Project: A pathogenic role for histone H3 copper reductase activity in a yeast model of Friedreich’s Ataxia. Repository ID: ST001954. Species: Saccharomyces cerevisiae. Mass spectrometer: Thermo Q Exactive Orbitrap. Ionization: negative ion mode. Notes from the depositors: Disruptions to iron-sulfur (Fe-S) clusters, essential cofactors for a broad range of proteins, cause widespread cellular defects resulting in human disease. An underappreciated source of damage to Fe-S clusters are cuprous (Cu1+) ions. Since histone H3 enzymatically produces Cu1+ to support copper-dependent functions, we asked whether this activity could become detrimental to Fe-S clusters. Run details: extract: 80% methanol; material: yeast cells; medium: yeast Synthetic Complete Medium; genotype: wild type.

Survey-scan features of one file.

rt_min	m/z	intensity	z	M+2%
6.62	175.0001	6.0e5	-	-
6.62	111.0184	5.8e5	-	-
6.62	448.2401	2.8e5	-	-
6.62	399.1399	1.9e5	-	-
6.62	250.0383	1.8e5	-	-
6.62	381.2244	1.7e5	-	-
6.62	486.1927	1.6e5	-	-
6.62	130.0656	1.3e5	-	-
6.62	445.1546	1.1e5	-	-
6.62	442.1928	1.0e5	-	-
6.62	374.1754	1.0e5	-	-
6.62	455.1659	8.1e4	-	-
6.62	501.2664	5.8e4	-	-
6.62	102.0182	5.8e4	-	-
6.62	130.9297	5.0e4	-	-
6.67	357.1393	9.9e5	1	-
6.67	274.0384	9.2e5	1	-
6.67	427.1391	9.2e5	1	-
6.67	365.1249	6.3e5	-	-
6.67	439.0234	4.3e5	-	-
6.67	112.0389	3.4e5	-	-
6.67	332.0911	2.7e5	-	-
6.67	435.1713	2.3e5	-	-
6.67	316.0962	2.3e5	-	-
6.67	429.1719	2.2e5	-	-
6.67	329.1932	2.2e5	-	-
6.67	237.0907	1.8e5	-	-
6.67	371.1178	1.7e5	-	-
6.67	327.1399	1.7e5	-	-
6.67	364.1288	1.7e5	-	-
6.67	415.1444	1.6e5	-	-
6.67	189.0391	1.5e5	-	-
6.67	277.1028	1.5e5	-	-
6.67	195.0878	1.3e5	-	-
6.67	501.1297	1.2e5	-	-
6.67	214.0709	9.3e4	-	-
6.67	105.9344	5.4e4	-	-
6.67	249.0608	5.3e4	-	-
6.72	312.1289	1.0e6	-	-
6.72	342.0754	1.0e6	1	-
6.72	223.0713	8.3e5	-	-
6.72	381.1198	4.6e5	1	-
6.72	494.1864	4.1e5	-	-
6.72	181.0605	4.0e5	-	-
6.72	173.0444	3.7e5	-	-
6.72	262.1036	2.8e5	-	-
6.72	328.1504	2.5e5	-	-
6.72	426.2448	2.5e5	-	-
6.72	117.0179	2.3e5	-	-
6.72	387.1615	2.2e5	-	-
6.72	400.1284	1.8e5	-	-
6.72	100.9841	1.8e5	-	-
6.72	292.1143	1.7e5	-	-
6.72	380.1239	1.4e5	-	-
6.72	441.1505	1.4e5	-	-
6.72	453.0028	1.2e5	-	-
6.72	358.1252	1.2e5	-	-
6.72	360.1508	1.1e5	-	-
6.72	179.0810	7.4e4	-	-
6.72	430.1928	7.1e4	-	-
6.72	302.1170	6.9e4	-	-
6.72	257.0424	6.4e4	-	-
6.72	73.0280	5.7e4	-	-
6.77	302.0332	1.4e6	1	4
6.77	253.0379	1.1e6	-	-
6.77	310.1135	9.9e5	1	-
6.77	363.1498	6.2e5	-	-
6.77	348.1401	6.0e5	-	-
6.77	414.1718	5.6e5	-	-
6.77	317.1079	5.5e5	-	-
6.77	356.1553	5.5e5	-	-
6.77	190.0709	5.4e5	-	-
6.77	181.0968	4.9e5	-	-
6.77	181.0788	4.8e5	-	-
6.77	252.0539	4.2e5	-	-
6.77	166.0604	3.9e5	-	-
6.77	434.1325	3.8e5	-	-
6.77	184.0603	3.6e5	-	-
6.77	384.1612	3.5e5	-	-
6.77	405.1506	3.4e5	-	-
6.77	361.1343	3.3e5	-	-
6.77	122.0708	3.1e5	-	-
6.77	325.0938	2.9e5	-	-
6.77	162.0545	2.2e5	-	-
6.77	421.1817	2.2e5	-	-
6.77	197.0918	2.1e5	-	-
6.77	369.1867	1.8e5	-	-
6.77	350.1350	1.7e5	-	-
6.77	355.1350	1.7e5	-	-
6.77	252.0868	1.7e5	-	-
6.77	258.1088	1.5e5	-	-
6.77	181.0835	1.4e5	-	-
6.77	369.1507	1.2e5	-	-
6.77	384.1498	1.1e5	-	-
6.77	233.0770	1.1e5	-	-
6.77	181.0534	1.0e5	-	-
6.77	319.1247	1.0e5	-	-
6.77	133.0127	8.0e4	-	-
6.77	130.0131	7.9e4	-	-
6.77	351.1763	6.7e4	-	-
6.77	110.0233	5.5e4	-	-
6.81	110.9742	1.5e6	-	-
6.81	161.0553	1.4e6	-	-
6.81	343.1347	1.2e6	-	-
6.81	129.0178	1.2e6	-	-
6.81	224.0765	1.0e6	-	-
6.81	275.0698	8.9e5	-	-
6.81	293.0541	8.4e5	-	-
6.81	244.0665	8.0e5	-	-
6.81	332.1242	7.8e5	1	-
6.81	403.5543	5.9e5	2	-
6.81	462.1816	5.0e5	-	-
6.81	80.9637	4.0e5	-	-
6.81	392.1585	3.6e5	-	-
6.81	808.1167	3.6e5	-	-
6.81	203.0524	3.5e5	-	-
6.81	103.9974	3.4e5	-	-
6.81	163.0599	2.5e5	-	-
6.81	368.1561	2.4e5	-	-
6.81	290.0806	2.3e5	-	-
6.81	254.6970	1.6e5	-	-
6.81	344.1560	1.6e5	-	-
6.81	232.0817	1.4e5	-	-
6.81	419.2021	1.2e5	-	-
6.81	227.0763	9.4e4	-	-
6.81	136.9899	9.1e4	-	-
6.81	321.0851	8.6e4	-	-
6.81	362.0828	8.0e4	-	-
6.81	382.1722	7.1e4	-	-
6.81	416.1776	6.3e4	-	-
6.81	95.9787	5.8e4	-	-
6.86	307.1137	1.2e6	-	-
6.86	347.1181	7.9e5	-	-
6.86	355.1042	7.3e5	-	-
6.86	262.9951	5.9e5	-	-
6.86	260.9973	5.6e5	-	-
6.86	181.0639	4.9e5	-	-
6.86	301.1873	3.9e5	-	-
6.86	181.0058	2.9e5	-	-
6.86	489.1922	2.5e5	-	-
6.86	512.1381	2.5e5	-	-
6.86	415.2297	1.8e5	-	-
6.86	123.9005	1.7e5	-	-
6.86	335.1536	1.6e5	-	-
6.86	470.1669	1.6e5	-	-
6.86	186.0869	1.6e5	-	-
6.86	444.2449	1.0e5	-	-
6.86	236.0557	5.3e4	-	-
6.91	244.9976	5.7e5	-	-
6.91	320.0910	5.3e5	-	-
6.91	399.1301	3.4e5	-	-
6.91	429.1400	3.2e5	-	-
6.91	181.0418	3.1e5	-	-
6.91	453.1723	2.5e5	-	-
6.91	368.1233	2.5e5	-	-
6.91	248.0589	2.2e5	-	-
6.91	273.0720	2.1e5	-	-
6.91	287.0335	1.3e5	-	-
6.91	144.0049	1.2e5	-	-
6.91	386.2145	9.6e4	-	-
6.91	253.0458	8.6e4	-	-
6.96	369.1197	1.2e6	-	-
6.96	118.0369	1.2e6	-	-
6.96	192.0321	7.6e5	-	-
6.96	145.0128	7.1e5	-	-
6.96	98.9653	6.9e5	-	-
6.96	161.0078	6.4e5	-	-
6.96	170.9955	5.4e5	-	-
6.96	139.0055	4.5e5	-	-
6.96	387.2237	3.5e5	-	-
6.96	140.0702	3.2e5	-	-
6.96	346.0547	3.0e5	-	-
6.96	178.0707	2.4e5	-	-
6.96	227.0314	2.4e5	-	-
6.96	447.1718	2.3e5	-	-
6.96	572.0777	2.2e5	-	-
6.96	262.0561	2.1e5	-	-
6.96	208.0273	2.0e5	-	-
6.96	191.0185	1.6e5	-	-
6.96	305.0584	1.4e5	-	-
7.01	277.0500	1.4e6	-	-
7.01	259.1039	1.4e6	1	-
7.01	316.1140	1.3e6	-	-
7.01	318.1085	1.3e6	-	-
7.01	154.0262	1.1e6	-	-
7.01	332.1454	8.9e5	-	-
7.01	209.0655	8.2e5	-	-
7.01	304.0589	7.6e5	-	-
7.01	160.0602	6.4e5	-	-
7.01	250.0924	6.2e5	-	-
7.01	329.1375	5.8e5	1	-
7.01	407.1660	5.0e5	-	-
7.01	289.1145	4.8e5	-	-
7.01	207.0398	4.7e5	-	-
7.01	261.0544	4.4e5	-	-
7.01	351.1396	4.0e5	-	-
7.01	408.1601	3.8e5	-	-
7.01	364.1351	3.7e5	-	-
7.01	246.0563	3.0e5	-	-
7.01	216.1342	3.0e5	-	-
